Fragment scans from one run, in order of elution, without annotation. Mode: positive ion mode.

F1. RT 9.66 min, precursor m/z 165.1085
+ (≤ 10 %) at m/z 107.059, 126.918, 149.090.
++ (10–30 %) at m/z 125.070, 148.086.
+++ (> 30 %) at m/z 124.087.

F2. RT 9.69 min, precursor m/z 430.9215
+ (≤ 10 %) at m/z 90.973, 101.073, 216.923, 228.954, 429.244.
++ (10–30 %) at m/z 158.962, 428.304, 429.285, 429.322.
+++ (> 30 %) at m/z 226.950.

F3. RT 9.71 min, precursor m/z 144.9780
++ (10–30 %) at m/z 131.960, 144.982.
+++ (> 30 %) at m/z 121.966.

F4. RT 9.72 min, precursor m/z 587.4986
+ (≤ 10 %) at m/z 130.847, 331.271, 453.202.
++ (10–30 %) at m/z 107.968, 152.961, 181.086, 216.916, 263.956, 351.179.
+++ (> 30 %) at m/z 587.498.

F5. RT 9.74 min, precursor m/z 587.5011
++ (10–30 %) at m/z 137.095, 179.129, 195.966, 226.950, 298.312, 368.963, 584.566, 585.470, 585.570.
+++ (> 30 %) at m/z 587.509.

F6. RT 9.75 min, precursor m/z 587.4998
+ (≤ 10 %) at m/z 299.314, 337.099, 585.558.
++ (10–30 %) at m/z 217.082, 268.261, 566.542, 584.556, 585.276, 585.588.
+++ (> 30 %) at m/z 587.493.

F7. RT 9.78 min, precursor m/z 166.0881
+ (≤ 10 %) at m/z 125.084, 148.086.
+++ (> 30 %) at m/z 124.087.

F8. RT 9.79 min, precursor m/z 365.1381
+ (≤ 10 %) at m/z 80.947, 162.996, 193.076, 253.929, 334.355, 363.254.
++ (10–30 %) at m/z 90.977, 158.963, 226.949.
+++ (> 30 %) at m/z 365.135.

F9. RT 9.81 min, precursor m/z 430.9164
+ (≤ 10 %) at m/z 90.962, 217.109, 429.245.
++ (10–30 %) at m/z 365.134, 428.314.
+++ (> 30 %) at m/z 90.976, 158.964, 226.951, 429.281, 429.315.

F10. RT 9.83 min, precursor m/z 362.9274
+ (≤ 10 %) at m/z 171.036, 178.003, 326.350, 361.135.
++ (10–30 %) at m/z 227.953, 228.038, 361.150.
+++ (> 30 %) at m/z 90.977, 158.963, 226.950.

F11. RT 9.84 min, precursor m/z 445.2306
++ (10–30 %) at m/z 90.976, 195.965, 197.082, 315.095, 362.121, 389.150, 389.183, 399.931, 443.294.
+++ (> 30 %) at m/z 443.336.

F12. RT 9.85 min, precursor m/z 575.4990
+ (≤ 10 %) at m/z 252.024.
++ (10–30 %) at m/z 200.953, 216.918, 233.022, 272.988, 337.104, 425.186, 573.489.
+++ (> 30 %) at m/z 573.356, 575.507.

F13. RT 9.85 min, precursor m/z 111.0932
+ (≤ 10 %) at m/z 83.053, 96.066, 97.011, 103.983, 109.018.
+++ (> 30 %) at m/z 111.091.

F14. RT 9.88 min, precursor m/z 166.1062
+ (≤ 10 %) at m/z 107.058, 149.085.
++ (10–30 %) at m/z 84.043, 125.079, 148.090.
+++ (> 30 %) at m/z 124.087.

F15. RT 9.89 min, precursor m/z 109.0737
++ (10–30 %) at m/z 108.080.
+++ (> 30 %) at m/z 109.076.

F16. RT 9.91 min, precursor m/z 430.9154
+ (≤ 10 %) at m/z 227.952, 269.893, 294.937, 428.311.
++ (10–30 %) at m/z 158.962, 428.244, 429.313.
+++ (> 30 %) at m/z 90.977, 226.950, 429.280.

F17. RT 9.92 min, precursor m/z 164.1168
+ (≤ 10 %) at m/z 143.898, 153.141.
++ (10–30 %) at m/z 90.976, 108.065, 123.091, 140.943.
+++ (> 30 %) at m/z 83.059, 124.086, 148.087, 164.115.

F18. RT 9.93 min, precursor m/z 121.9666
+ (≤ 10 %) at m/z 82.066.
++ (10–30 %) at m/z 80.935, 107.070.
+++ (> 30 %) at m/z 121.965.

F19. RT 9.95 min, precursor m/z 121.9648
+ (≤ 10 %) at m/z 122.048.
++ (10–30 %) at m/z 120.986, 122.073.
+++ (> 30 %) at m/z 121.966, 122.098.

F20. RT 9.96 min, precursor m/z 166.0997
+ (≤ 10 %) at m/z 123.096, 125.069, 125.089.
+++ (> 30 %) at m/z 124.087, 166.098.

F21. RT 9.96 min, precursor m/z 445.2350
+ (≤ 10 %) at m/z 87.977, 90.977, 101.069, 158.961, 259.032, 331.936, 365.132, 443.270.
+++ (> 30 %) at m/z 443.340, 445.239.

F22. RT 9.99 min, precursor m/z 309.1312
+ (≤ 10 %) at m/z 90.975, 173.990, 190.015, 213.980, 307.137.
++ (10–30 %) at m/z 172.979, 242.045, 263.966.
+++ (> 30 %) at m/z 307.163, 309.130.

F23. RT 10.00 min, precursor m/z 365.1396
+ (≤ 10 %) at m/z 90.951, 111.118, 158.965, 181.081, 243.104, 293.136, 363.169.
++ (10–30 %) at m/z 90.977, 226.949.
+++ (> 30 %) at m/z 365.135.

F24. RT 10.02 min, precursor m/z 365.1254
++ (10–30 %) at m/z 179.068, 227.030, 268.155, 305.150, 363.215.
+++ (> 30 %) at m/z 90.977, 158.966, 162.993, 170.030, 226.952.

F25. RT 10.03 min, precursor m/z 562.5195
+ (≤ 10 %) at m/z 559.244.
++ (10–30 %) at m/z 226.953, 515.282, 516.318, 559.861, 560.474, 560.529.
+++ (> 30 %) at m/z 559.377, 559.517, 560.383.

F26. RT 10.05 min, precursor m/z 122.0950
+ (≤ 10 %) at m/z 85.502, 115.174, 118.370.
+++ (> 30 %) at m/z 122.096.

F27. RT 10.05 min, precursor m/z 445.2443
++ (10–30 %) at m/z 179.991, 213.978, 237.147, 443.227, 443.722.
+++ (> 30 %) at m/z 195.973, 263.956, 331.943, 399.234, 443.327.

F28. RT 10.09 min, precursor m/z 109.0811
+ (≤ 10 %) at m/z 109.047.
++ (10–30 %) at m/z 108.081.
+++ (> 30 %) at m/z 109.075.

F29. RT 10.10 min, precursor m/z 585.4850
++ (10–30 %) at m/z 226.947, 582.320, 582.807, 583.372.
+++ (> 30 %) at m/z 195.970, 235.968, 582.363, 582.870, 583.879, 585.493.

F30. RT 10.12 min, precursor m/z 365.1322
+ (≤ 10 %) at m/z 91.110, 163.075, 179.070, 195.102, 307.153, 363.225.
++ (10–30 %) at m/z 90.977, 158.965, 226.953.
+++ (> 30 %) at m/z 365.137.

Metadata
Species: Homo sapiens
Instrument: impact
Preparation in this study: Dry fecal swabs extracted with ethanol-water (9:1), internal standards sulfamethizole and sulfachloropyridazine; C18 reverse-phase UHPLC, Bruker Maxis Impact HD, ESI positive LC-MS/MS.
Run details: material: feces; time: day 2; method: C18 reverse phase, ESI positive, Maxis Impact HD; clinical group: healthy; extract: ethanol-water (9:1)
Data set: Malawi Legume Study
Tags: Stool, metabolomics
MassIVE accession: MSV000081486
